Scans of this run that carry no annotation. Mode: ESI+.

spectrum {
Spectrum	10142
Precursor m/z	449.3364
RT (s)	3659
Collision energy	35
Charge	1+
m/z  relative abundance
314.3383  100
373.4271  33
}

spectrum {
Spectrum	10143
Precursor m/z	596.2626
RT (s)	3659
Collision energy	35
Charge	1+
m/z  relative abundance
564.2949  100
449.3367  99
578.3591  15
467.2769  14
442.3239  13
521.3710  12
435.2476  11
577.4804  10
417.3170  7
325.2061  6
546.2950  3
}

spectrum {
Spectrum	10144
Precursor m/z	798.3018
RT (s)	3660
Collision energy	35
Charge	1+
m/z  relative abundance
670.3682  100
671.4302  60
669.5580  30
782.4822  29
653.3352  20
652.4077  20
595.3397  18
596.2839  13
724.3437  11
781.4120  11
594.6622  8
492.3859  7
593.8053  6
651.4876  6
}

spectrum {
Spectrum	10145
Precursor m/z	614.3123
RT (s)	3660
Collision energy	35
m/z  relative abundance
596.3283  100
467.4112  83
564.4748  83
582.2950  47
595.4120  28
435.3262  17
581.2701  15
485.1921  14
563.8011  13
539.4667  13
454.2518  11
466.3326  11
453.2827  10
521.3198  8
}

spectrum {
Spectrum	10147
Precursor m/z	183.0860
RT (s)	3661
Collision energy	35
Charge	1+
m/z  relative abundance
165.0037  100
146.9704  67
129.0296  10
69.0279  4
111.0252  3
}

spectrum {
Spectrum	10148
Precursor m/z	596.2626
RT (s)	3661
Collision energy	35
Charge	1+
m/z  relative abundance
564.2825  100
449.3735  98
578.3111  19
521.3306  15
467.4220  13
442.4114  12
435.2436  8
417.3276  7
577.3362  6
546.1966  4
325.2284  3
}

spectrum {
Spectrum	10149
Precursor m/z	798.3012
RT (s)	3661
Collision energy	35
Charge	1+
m/z  relative abundance
670.3492  100
671.3412  52
782.3868  24
669.3246  19
653.3791  18
595.2936  17
652.3747  16
596.3591  12
724.3391  11
781.5034  10
492.3181  7
594.5849  6
593.8423  6
578.3337  6
}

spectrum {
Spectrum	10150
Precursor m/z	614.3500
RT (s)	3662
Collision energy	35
m/z  relative abundance
564.3144  100
596.3525  78
467.4345  62
582.4848  39
581.8090  19
595.6096  18
466.6513  17
485.2264  17
435.2748  16
539.4066  14
454.2513  12
453.2914  11
578.4775  8
257.1504  5
}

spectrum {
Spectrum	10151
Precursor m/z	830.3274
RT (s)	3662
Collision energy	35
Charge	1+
m/z  relative abundance
798.3333  100
669.2903  75
651.4529  14
701.2982  11
811.8214  8
594.3588  7
700.4009  7
723.3305  5
683.3994  5
780.3252  4
812.5349  3
}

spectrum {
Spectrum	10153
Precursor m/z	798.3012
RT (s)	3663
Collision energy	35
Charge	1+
m/z  relative abundance
669.2687  100
594.3309  23
651.3271  18
723.3136  11
780.3749  8
491.3732  7
576.3444  5
577.3016  4
566.2841  4
}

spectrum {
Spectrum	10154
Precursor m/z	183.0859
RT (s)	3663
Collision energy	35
m/z  relative abundance
164.9785  100
146.9609  60
128.9960  11
68.9066  4
111.0370  3
}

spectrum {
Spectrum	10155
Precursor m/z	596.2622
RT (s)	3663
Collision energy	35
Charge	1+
m/z  relative abundance
564.2402  100
449.2720  85
467.2036  15
578.3174  14
521.3970  9
435.2293  7
442.4042  7
417.2678  5
577.5110  4
289.0244  4
325.2439  3
489.3271  3
}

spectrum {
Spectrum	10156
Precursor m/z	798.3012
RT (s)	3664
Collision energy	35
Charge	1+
m/z  relative abundance
670.3895  100
671.3537  46
669.5497  29
782.4386  23
652.4344  18
595.3203  18
653.4015  15
781.4332  13
596.3831  12
724.3019  11
594.5203  8
492.3488  7
577.3551  6
578.2869  6
}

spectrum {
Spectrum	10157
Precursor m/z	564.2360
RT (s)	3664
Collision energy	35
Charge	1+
m/z  relative abundance
546.2905  100
547.3193  54
435.2272  29
271.1612  23
417.3063  18
489.2014  14
436.3461  12
418.2643  10
433.2158  10
490.3217  7
443.2616  4
257.1377  3
}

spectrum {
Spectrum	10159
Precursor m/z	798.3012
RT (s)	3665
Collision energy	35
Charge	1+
m/z  relative abundance
669.3467  100
594.4095  26
651.4068  20
780.3299  10
723.3361  9
491.4000  8
668.6678  8
576.3697  5
577.4451  4
566.4177  4
650.6210  3
435.1910  3
}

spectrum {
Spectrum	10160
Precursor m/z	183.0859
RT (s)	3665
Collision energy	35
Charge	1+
m/z  relative abundance
164.9938  100
146.9635  61
128.9978  12
69.0516  4
111.0215  3
}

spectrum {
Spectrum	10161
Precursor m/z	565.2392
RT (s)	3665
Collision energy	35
m/z  relative abundance
546.2645  100
547.2672  45
435.2220  24
271.0845  19
417.3137  15
489.1791  15
433.1319  9
436.2925  8
418.3129  7
490.3751  5
443.2398  3
}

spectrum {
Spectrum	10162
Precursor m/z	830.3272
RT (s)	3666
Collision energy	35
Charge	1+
m/z  relative abundance
798.4857  100
669.3757  92
701.4109  25
797.6352  18
651.3133  14
812.5815  7
780.4271  7
683.3077  6
811.9629  6
700.5786  5
723.3637  5
}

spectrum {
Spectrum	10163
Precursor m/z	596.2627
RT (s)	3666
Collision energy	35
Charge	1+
m/z  relative abundance
449.3439  100
564.3092  87
565.2935  31
578.2979  27
450.4509  23
579.3372  16
467.2799  12
521.3266  12
435.3834  9
442.4254  8
431.2428  6
325.1476  6
417.2903  6
489.3433  5
}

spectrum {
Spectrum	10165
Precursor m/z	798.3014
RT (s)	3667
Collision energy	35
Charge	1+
m/z  relative abundance
669.3189  100
594.2250  25
651.3199  20
723.3318  11
780.3114  10
576.2640  7
491.3676  6
577.3190  4
}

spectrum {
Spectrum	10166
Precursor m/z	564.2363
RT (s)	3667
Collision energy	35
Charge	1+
m/z  relative abundance
546.2665  100
547.2922  43
435.2896  26
271.0895  20
489.2219  16
417.2604  15
433.1163  9
436.3266  9
418.2961  7
490.2062  6
443.3083  4
}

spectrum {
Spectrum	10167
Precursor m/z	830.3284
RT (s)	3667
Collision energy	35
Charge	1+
m/z  relative abundance
798.3391  100
669.3395  78
701.3896  14
651.4008  9
812.1696  9
700.4195  7
797.3464  5
594.2641  5
683.3912  4
723.2897  3
626.1072  3
}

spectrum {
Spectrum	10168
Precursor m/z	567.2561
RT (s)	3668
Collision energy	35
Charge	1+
m/z  relative abundance
548.2994  100
549.2792  52
419.3342  19
437.2446  19
401.3274  10
491.1614  9
420.2979  8
473.2934  6
402.3359  6
273.1973  5
388.4420  5
275.2003  5
404.3803  4
316.2155  4
}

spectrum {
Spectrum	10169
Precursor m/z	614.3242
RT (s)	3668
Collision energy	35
m/z  relative abundance
596.4213  100
582.3184  86
564.2521  84
467.3469  56
595.6226  45
435.3603  34
454.3041  25
485.2602  22
539.3641  20
581.5222  20
453.2936  16
578.4482  8
570.3929  6
257.1883  6
}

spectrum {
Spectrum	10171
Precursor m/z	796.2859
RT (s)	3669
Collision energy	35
m/z  relative abundance
667.2763  100
649.3738  37
592.2384  33
778.3716  15
721.3792  14
574.2625  11
564.2698  6
523.2109  5
505.2160  4
575.1821  4
580.2658  3
291.1925  3
}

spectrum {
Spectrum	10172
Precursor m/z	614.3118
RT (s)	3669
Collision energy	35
m/z  relative abundance
596.3126  100
564.3454  95
582.2487  86
467.3517  60
595.5742  37
454.3343  26
485.1138  24
581.2242  21
435.3151  18
453.4789  17
539.4823  15
578.2172  13
570.3376  8
549.9015  7
}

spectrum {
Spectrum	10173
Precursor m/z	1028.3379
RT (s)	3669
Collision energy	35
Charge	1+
m/z  relative abundance
1010.3951  100
607.1552  55
736.3375  49
881.3218  47
899.3359  43
953.2485  18
718.3193  18
966.6211  16
538.2816  12
935.3098  11
532.3622  11
661.2477  10
404.2702  8
806.5197  8
}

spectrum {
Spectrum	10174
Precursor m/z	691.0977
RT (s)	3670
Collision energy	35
m/z  relative abundance
672.4764  100
654.3402  28
655.1376  28
673.5092  28
544.3682  24
521.2730  20
552.5071  20
647.4054  18
640.2672  17
617.8049  16
495.3759  16
642.3623  16
658.6395  16
475.5149  14
}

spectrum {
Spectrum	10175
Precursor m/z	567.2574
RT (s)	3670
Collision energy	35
m/z  relative abundance
548.2702  100
549.2767  64
419.2513  28
437.2971  18
420.3452  12
402.2654  10
491.2095  10
401.3268  9
404.3966  9
388.3768  8
473.3245  8
438.3604  7
316.2194  6
474.3671  5
}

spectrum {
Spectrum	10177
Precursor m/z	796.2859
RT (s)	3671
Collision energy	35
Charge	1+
m/z  relative abundance
667.2902  100
592.2819  42
649.3398  39
778.3764  20
721.2821  11
574.3407  8
499.1439  7
564.2440  7
291.2523  6
546.4175  5
505.2953  5
650.3212  4
}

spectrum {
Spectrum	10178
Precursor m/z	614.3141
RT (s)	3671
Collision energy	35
m/z  relative abundance
596.3486  100
582.3620  74
564.3909  73
595.5330  46
435.2286  34
467.3295  29
485.2962  21
539.1083  17
556.4364  12
578.2542  11
454.2177  10
453.2263  7
521.3410  6
382.2751  6
}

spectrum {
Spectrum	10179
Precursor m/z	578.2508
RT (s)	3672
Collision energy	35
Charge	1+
m/z  relative abundance
560.2299  100
431.3611  43
403.2825  21
402.3353  10
}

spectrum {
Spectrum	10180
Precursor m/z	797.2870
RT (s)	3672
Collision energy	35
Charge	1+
m/z  relative abundance
667.3138  100
668.3460  45
592.2690  33
649.3512  32
650.4497  21
778.3804  15
779.3751  12
593.3192  11
721.3207  10
722.4358  6
575.3409  5
291.1478  5
564.4124  5
574.3218  5
}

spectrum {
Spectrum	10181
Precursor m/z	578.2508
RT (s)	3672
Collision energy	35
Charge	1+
m/z  relative abundance
560.3139  100
561.3340  61
431.3318  33
432.3274  17
403.3001  14
404.3069  8
450.3455  6
225.2119  5
562.4028  5
535.3511  4
546.4461  4
534.4188  4
}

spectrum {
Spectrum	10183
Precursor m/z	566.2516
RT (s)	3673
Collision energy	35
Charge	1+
m/z  relative abundance
548.3285  100
547.3842  33
419.2943  23
401.3173  17
437.2810  17
436.3204  14
473.3002  10
271.1740  7
404.2130  6
491.3773  6
434.3220  5
490.3768  5
272.1786  5
435.3257  5
}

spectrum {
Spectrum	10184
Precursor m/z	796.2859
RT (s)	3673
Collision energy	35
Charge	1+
m/z  relative abundance
667.3990  100
649.3154  40
592.2733  37
778.3342  16
721.3039  10
574.2797  9
564.3376  6
291.2975  6
505.2633  5
499.3519  5
523.2719  4
546.4210  3
}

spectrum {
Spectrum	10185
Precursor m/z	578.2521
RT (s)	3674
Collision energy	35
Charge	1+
m/z  relative abundance
560.3121  100
431.2606  49
403.3348  17
402.3025  13
559.4224  10
404.3699  6
}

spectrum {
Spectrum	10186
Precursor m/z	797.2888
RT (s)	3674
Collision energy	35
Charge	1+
m/z  relative abundance
667.3690  100
668.3549  53
649.3311  33
592.2364  25
650.4366  20
593.3065  19
778.4421  19
779.5419  13
721.3717  10
574.2645  8
575.4123  8
499.2683  7
523.3167  6
722.4388  6
}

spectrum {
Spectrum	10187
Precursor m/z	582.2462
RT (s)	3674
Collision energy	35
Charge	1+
m/z  relative abundance
564.3071  100
435.2754  40
565.4195  34
274.0816  27
453.3106  23
379.2534  14
309.2076  14
436.3662  13
508.3657  13
291.2027  11
507.3062  8
275.1941  8
454.2161  8
324.0609  6
}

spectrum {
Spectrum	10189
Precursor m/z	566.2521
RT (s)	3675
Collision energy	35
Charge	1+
m/z  relative abundance
548.3226  100
547.4500  27
419.2640  20
401.2505  14
437.3044  13
436.3068  13
473.2479  11
271.1090  8
491.3550  7
404.2769  7
316.3151  5
272.0918  5
490.3013  5
435.4133  5
}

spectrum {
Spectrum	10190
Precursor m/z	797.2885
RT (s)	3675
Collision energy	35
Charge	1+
m/z  relative abundance
667.3035  100
668.3397  42
649.3612  37
592.2772  33
650.4186  22
778.4580  17
593.4016  14
779.4465  10
721.2289  8
523.2825  7
575.3823  7
574.2549  7
564.4282  6
499.2463  6
}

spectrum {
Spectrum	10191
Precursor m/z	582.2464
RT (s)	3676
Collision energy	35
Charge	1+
m/z  relative abundance
564.2999  100
435.3063  46
565.3256  37
274.0912  36
453.2443  29
309.2745  19
508.3807  18
379.2938  17
291.2291  13
436.3220  12
454.2124  10
275.1458  8
340.2727  7
507.3353  7
}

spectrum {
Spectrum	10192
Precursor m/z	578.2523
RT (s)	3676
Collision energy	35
m/z  relative abundance
560.3960  100
431.2845  54
559.7808  32
403.3617  21
402.2776  20
404.4065  6
561.3692  3
}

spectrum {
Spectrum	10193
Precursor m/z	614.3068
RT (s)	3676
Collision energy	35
m/z  relative abundance
596.3598  100
564.3726  50
467.2946  38
595.4995  38
582.3963  35
556.3519  24
435.4081  21
485.2851  19
539.4542  16
597.4766  15
578.4159  12
453.1450  12
581.4841  8
507.4262  7
}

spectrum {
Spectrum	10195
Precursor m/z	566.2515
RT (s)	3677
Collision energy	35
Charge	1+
m/z  relative abundance
548.3117  100
419.3856  24
547.5215  21
437.2820  16
401.2823  16
473.3192  11
436.2786  10
404.3029  7
271.1476  7
272.1628  7
491.4592  6
316.2424  5
490.3066  5
275.2389  5
}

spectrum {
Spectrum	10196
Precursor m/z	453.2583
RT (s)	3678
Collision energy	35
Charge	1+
m/z  relative abundance
435.3285  100
404.1743  28
436.1703  10
}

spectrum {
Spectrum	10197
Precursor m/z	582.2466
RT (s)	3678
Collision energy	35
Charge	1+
m/z  relative abundance
564.3376  100
435.3072  38
565.4080  36
274.1432  35
453.2330  27
309.2171  20
379.2896  19
508.2768  16
291.1880  15
436.3373  13
454.3216  12
340.3406  10
507.2421  8
275.1317  8
}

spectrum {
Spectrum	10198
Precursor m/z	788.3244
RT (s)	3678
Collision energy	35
m/z  relative abundance
756.3265  100
659.2938  71
713.5338  59
627.4300  48
609.2432  35
641.4284  25
623.4364  25
431.1852  23
770.4656  20
577.3012  18
591.4059  15
303.2296  12
738.2536  11
681.4582  10
}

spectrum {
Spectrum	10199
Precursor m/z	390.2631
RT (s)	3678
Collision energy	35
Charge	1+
m/z  relative abundance
372.3349  100
220.2030  27
206.1696  12
113.9949  7
340.3236  6
312.2861  4
330.3405  4
357.3103  4
288.2883  4
}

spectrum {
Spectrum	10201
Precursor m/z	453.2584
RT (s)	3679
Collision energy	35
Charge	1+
m/z  relative abundance
435.3520  100
404.2910  26
436.2064  8
}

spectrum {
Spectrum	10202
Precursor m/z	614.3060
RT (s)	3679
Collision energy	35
m/z  relative abundance
596.3958  100
467.3467  51
556.3014  51
564.3871  43
582.4023  41
595.5599  35
485.3749  25
435.2066  23
539.2969  14
257.1982  12
581.4745  11
454.3235  9
520.8344  9
578.3063  7
}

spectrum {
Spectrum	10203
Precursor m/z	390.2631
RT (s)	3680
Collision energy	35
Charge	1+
m/z  relative abundance
372.3522  100
220.2003  24
206.1933  9
114.1231  6
344.3678  4
340.3386  4
312.3160  3
357.3285  3
288.2099  3
}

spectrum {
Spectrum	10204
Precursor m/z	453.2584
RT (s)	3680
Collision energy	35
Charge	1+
m/z  relative abundance
435.3565  100
436.2608  42
404.3022  25
405.2829  8
437.2629  3
}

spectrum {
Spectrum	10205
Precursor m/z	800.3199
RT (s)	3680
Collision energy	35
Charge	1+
m/z  relative abundance
671.4650  100
782.5789  74
670.4620  64
653.3780  62
781.9313  42
669.5529  23
652.5603  18
594.6290  17
596.3224  14
578.1956  11
595.3248  11
651.7749  9
593.6931  8
724.3607  7
}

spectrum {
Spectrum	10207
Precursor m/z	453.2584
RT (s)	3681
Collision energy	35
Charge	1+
m/z  relative abundance
435.3032  100
404.2738  23
436.1966  8
275.1511  3
}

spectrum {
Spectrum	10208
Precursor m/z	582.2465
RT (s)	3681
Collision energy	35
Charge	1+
m/z  relative abundance
564.3757  100
435.3395  44
274.1068  31
453.2684  21
379.2333  19
291.1981  17
309.2938  17
508.3137  13
306.1911  8
417.3015  6
324.0173  6
507.3245  6
489.3324  5
340.3645  5
}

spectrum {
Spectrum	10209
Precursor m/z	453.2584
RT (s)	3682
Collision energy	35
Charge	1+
m/z  relative abundance
435.3419  100
436.2756  36
404.2166  27
405.3436  8
}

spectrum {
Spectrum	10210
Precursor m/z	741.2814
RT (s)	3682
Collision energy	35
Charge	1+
m/z  relative abundance
612.3757  100
594.3332  68
611.3629  18
723.2738  18
593.3757  7
491.4861  5
722.1783  4
}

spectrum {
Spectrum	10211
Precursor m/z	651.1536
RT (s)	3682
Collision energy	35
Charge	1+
m/z  relative abundance
271.1319  100
519.1802  61
565.2404  7
433.1664  5
475.2833  4
633.3044  3
}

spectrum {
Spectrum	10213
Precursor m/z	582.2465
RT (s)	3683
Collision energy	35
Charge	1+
m/z  relative abundance
564.3190  100
435.2735  51
274.0580  34
453.2289  24
379.3428  22
309.2172  20
508.3503  15
291.2427  15
563.6306  12
507.2764  12
306.1546  8
324.2438  8
489.2066  6
546.3256  6
}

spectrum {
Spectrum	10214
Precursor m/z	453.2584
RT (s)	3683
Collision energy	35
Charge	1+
m/z  relative abundance
435.3601  100
436.3200  51
404.3122  25
405.3839  9
437.2372  4
}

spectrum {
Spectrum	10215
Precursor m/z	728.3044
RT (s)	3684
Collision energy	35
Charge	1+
m/z  relative abundance
710.2429  100
644.3172  32
274.1047  30
692.3262  23
598.3369  21
674.4031  16
419.3231  15
580.5146  15
238.0731  8
437.2125  7
599.3995  7
255.9593  6
581.5613  5
401.3133  5
}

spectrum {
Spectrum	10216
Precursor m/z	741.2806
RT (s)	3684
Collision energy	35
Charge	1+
m/z  relative abundance
612.3362  100
594.3674  52
611.6599  22
723.3547  13
593.5106  6
595.4066  3
491.4294  3
}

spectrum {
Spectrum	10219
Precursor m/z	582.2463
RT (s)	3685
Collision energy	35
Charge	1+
m/z  relative abundance
564.2631  100
435.2079  46
274.0846  26
453.2269  25
309.3044  17
379.3314  17
508.3731  12
291.1478  11
507.2517  9
417.4323  9
324.0930  9
306.1014  8
546.4573  7
340.3564  6
}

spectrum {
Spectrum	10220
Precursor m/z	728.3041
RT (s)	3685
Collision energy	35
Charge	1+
m/z  relative abundance
710.2381  100
644.4189  30
274.1671  26
692.3174  20
598.3661  17
580.4112  15
419.2872  14
674.3459  12
238.0506  10
273.3246  7
437.2097  7
581.4180  6
401.2917  5
599.4584  4
}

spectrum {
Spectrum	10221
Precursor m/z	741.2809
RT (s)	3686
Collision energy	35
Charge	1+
m/z  relative abundance
612.3301  100
594.3814  40
611.2706  12
723.3975  10
593.5930  7
}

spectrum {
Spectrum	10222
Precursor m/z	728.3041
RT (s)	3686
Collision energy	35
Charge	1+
m/z  relative abundance
710.2169  100
711.3243  51
274.1076  28
644.3033  23
692.2386  19
674.3311  12
419.2395  11
238.0378  10
693.3121  9
645.4313  9
256.1567  8
437.1338  8
401.4082  7
273.2920  5
}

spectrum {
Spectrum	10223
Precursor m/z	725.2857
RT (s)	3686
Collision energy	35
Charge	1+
m/z  relative abundance
578.3237  100
596.3686  83
707.2212  9
579.3690  6
595.2151  5
}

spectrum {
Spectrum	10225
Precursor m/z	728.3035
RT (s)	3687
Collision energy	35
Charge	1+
m/z  relative abundance
710.4056  100
274.0784  31
644.3738  26
692.2419  22
674.3702  15
419.2911  15
580.3870  13
709.7401  13
598.3737  13
238.1508  12
437.1367  10
256.0160  7
401.3613  6
581.3873  5
}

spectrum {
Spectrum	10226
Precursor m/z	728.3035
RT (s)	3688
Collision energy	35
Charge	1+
m/z  relative abundance
710.2807  100
711.2643  32
644.3665  24
274.0952  23
692.2155  15
437.0220  12
419.2617  12
674.2792  10
238.1435  8
693.3527  5
645.4258  5
275.1825  5
256.1181  5
401.2751  4
}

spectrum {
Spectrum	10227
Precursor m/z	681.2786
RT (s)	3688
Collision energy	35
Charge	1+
m/z  relative abundance
663.3381  100
389.1964  36
274.0858  11
645.3466  9
619.4235  9
371.2510  9
301.1804  8
348.1511  8
401.2745  7
473.2733  7
372.2866  7
330.2053  6
549.3420  5
390.1480  5
}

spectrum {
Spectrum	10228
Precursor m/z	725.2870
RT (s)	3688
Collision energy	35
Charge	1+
m/z  relative abundance
578.3649  100
596.3307  76
707.5068  9
595.5876  8
579.3795  5
}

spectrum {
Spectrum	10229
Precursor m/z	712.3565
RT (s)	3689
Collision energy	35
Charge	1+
m/z  relative abundance
694.3515  100
693.4583  72
565.7490  66
564.4534  55
272.1814  46
271.2271  44
583.4606  34
680.3502  32
373.1994  28
647.7769  26
591.4249  24
490.3527  21
668.0646  21
434.0431  21
}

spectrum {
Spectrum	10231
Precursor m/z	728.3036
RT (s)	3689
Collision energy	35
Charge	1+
m/z  relative abundance
710.2526  100
274.1054  23
644.2953  22
692.2018  17
711.3851  16
674.3250  10
419.2587  9
238.0866  9
437.1586  8
256.0482  5
401.2961  5
418.4708  4
}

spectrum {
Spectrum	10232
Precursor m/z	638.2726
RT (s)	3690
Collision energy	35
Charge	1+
m/z  relative abundance
620.3961  100
473.3705  60
491.2865  54
404.3602  19
217.1831  13
251.0607  11
316.3210  8
346.2963  5
216.1005  5
287.1442  5
602.4049  5
233.1303  4
273.2123  4
576.3864  4
}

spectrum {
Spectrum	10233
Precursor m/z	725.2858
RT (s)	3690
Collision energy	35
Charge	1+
m/z  relative abundance
578.3536  100
596.3926  84
707.4623  9
579.3268  4
}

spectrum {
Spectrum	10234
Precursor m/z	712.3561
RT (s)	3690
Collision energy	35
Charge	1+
m/z  relative abundance
271.2316  100
693.3240  73
373.3378  72
694.3734  65
582.2695  55
583.3689  49
364.8624  37
272.0927  37
638.9544  33
384.3533  32
214.9248  31
434.0076  29
536.4099  28
637.4688  27
}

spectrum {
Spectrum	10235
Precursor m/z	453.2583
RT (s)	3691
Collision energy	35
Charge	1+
m/z  relative abundance
436.3337  100
437.3044  37
405.2948  18
406.2545  6
}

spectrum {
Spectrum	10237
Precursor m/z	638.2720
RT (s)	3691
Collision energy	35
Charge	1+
m/z  relative abundance
620.3630  100
473.2922  63
491.2981  52
404.3378  17
217.1330  15
251.1352  13
316.2569  8
346.2393  7
233.0503  7
287.1377  6
273.1200  5
215.9977  5
576.3317  5
445.3663  5
}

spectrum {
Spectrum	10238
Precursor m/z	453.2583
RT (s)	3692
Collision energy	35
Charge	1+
m/z  relative abundance
436.3130  100
437.3023  33
405.2881  17
406.2686  5
404.4772  4
}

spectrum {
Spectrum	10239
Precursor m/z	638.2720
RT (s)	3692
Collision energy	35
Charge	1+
m/z  relative abundance
620.3009  100
473.3288  58
491.2913  50
621.3823  25
217.1516  19
404.2891  16
474.3100  14
251.0912  13
492.3065  10
316.2425  10
346.1597  8
216.0003  6
287.1807  5
233.0366  5
}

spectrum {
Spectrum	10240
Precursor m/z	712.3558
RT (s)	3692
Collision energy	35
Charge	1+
m/z  relative abundance
693.4022  100
694.3716  75
271.2146  74
679.7214  65
582.5367  57
648.6755  52
373.3990  45
449.2928  33
549.6176  29
551.1631  27
401.4092  25
610.5537  23
564.5437  23
541.5342  23
}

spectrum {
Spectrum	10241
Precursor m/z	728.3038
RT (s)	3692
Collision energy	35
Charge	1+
m/z  relative abundance
711.3396  100
712.3726  39
645.2386  24
274.0978  23
693.3021  18
675.2950  11
710.7358  11
275.0484  10
438.1219  8
238.0594  8
646.3659  8
694.3388  7
420.3609  7
419.2733  6
}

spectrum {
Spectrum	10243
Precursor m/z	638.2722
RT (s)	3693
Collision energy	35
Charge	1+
m/z  relative abundance
620.3444  100
473.3817  57
491.3132  50
404.3289  16
217.1085  15
251.0336  11
316.2275  8
346.3109  6
287.1418  5
576.4225  5
232.9727  5
216.0383  5
273.2566  4
445.3381  4
}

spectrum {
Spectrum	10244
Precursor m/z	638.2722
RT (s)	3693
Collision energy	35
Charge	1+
m/z  relative abundance
620.3301  100
473.3234  56
491.3052  51
621.4412  24
217.0596  19
404.3423  14
474.3555  13
492.2674  12
251.0928  12
316.2847  10
346.1248  9
287.2112  6
576.3946  6
216.0000  5
}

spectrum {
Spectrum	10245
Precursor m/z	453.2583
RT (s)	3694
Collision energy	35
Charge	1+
m/z  relative abundance
436.3020  100
437.2741  37
405.3409  19
406.3608  4
}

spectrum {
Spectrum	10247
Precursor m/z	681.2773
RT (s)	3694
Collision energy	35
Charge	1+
m/z  relative abundance
663.3513  100
389.1962  39
301.2093  15
619.3546  12
371.1893  10
549.1774  10
348.2010  8
364.4337  8
645.4409  7
274.1241  7
473.4752  7
373.4450  6
423.2017  6
401.3183  6
}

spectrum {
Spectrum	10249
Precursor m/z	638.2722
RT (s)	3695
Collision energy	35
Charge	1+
m/z  relative abundance
620.3610  100
473.3187  61
491.3148  51
621.3339  29
404.2995  18
217.0839  15
492.2991  14
251.1024  12
474.3347  11
346.2390  8
316.2357  7
233.0791  6
509.1447  5
576.5081  5
}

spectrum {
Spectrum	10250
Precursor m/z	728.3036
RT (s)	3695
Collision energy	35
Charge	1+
m/z  relative abundance
711.3248  100
645.2720  21
693.2592  18
274.0959  17
712.2930  17
675.3611  10
275.0993  9
420.3569  8
438.1158  7
238.0874  6
419.2411  5
437.0618  5
256.0613  4
402.2548  4
}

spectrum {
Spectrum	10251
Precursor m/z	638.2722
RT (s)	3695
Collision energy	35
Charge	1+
m/z  relative abundance
621.3373  100
474.3682  46
492.3310  36
622.5035  25
217.0916  16
473.4172  15
493.3384  13
475.3259  12
405.3337  12
491.4003  9
251.0546  9
218.1493  5
317.2526  5
404.1978  5
}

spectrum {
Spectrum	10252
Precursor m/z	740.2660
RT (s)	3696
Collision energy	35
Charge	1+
m/z  relative abundance
611.3871  100
610.5075  41
665.3737  35
570.2538  30
593.3973  27
722.3918  19
433.2387  18
695.3536  11
592.4041  10
508.4021  10
721.6964  9
647.2044  7
696.4557  7
575.4577  7
}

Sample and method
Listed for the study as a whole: Petroselinum crispum, blank sample
Instrument: LTQ-FT (Thermo Fisher Scientific)
Run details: treatment: cultivation shelf grown; cultivar: Paramount; organism: Petroselinum crispum
Title: LC-MS analysis of parsley
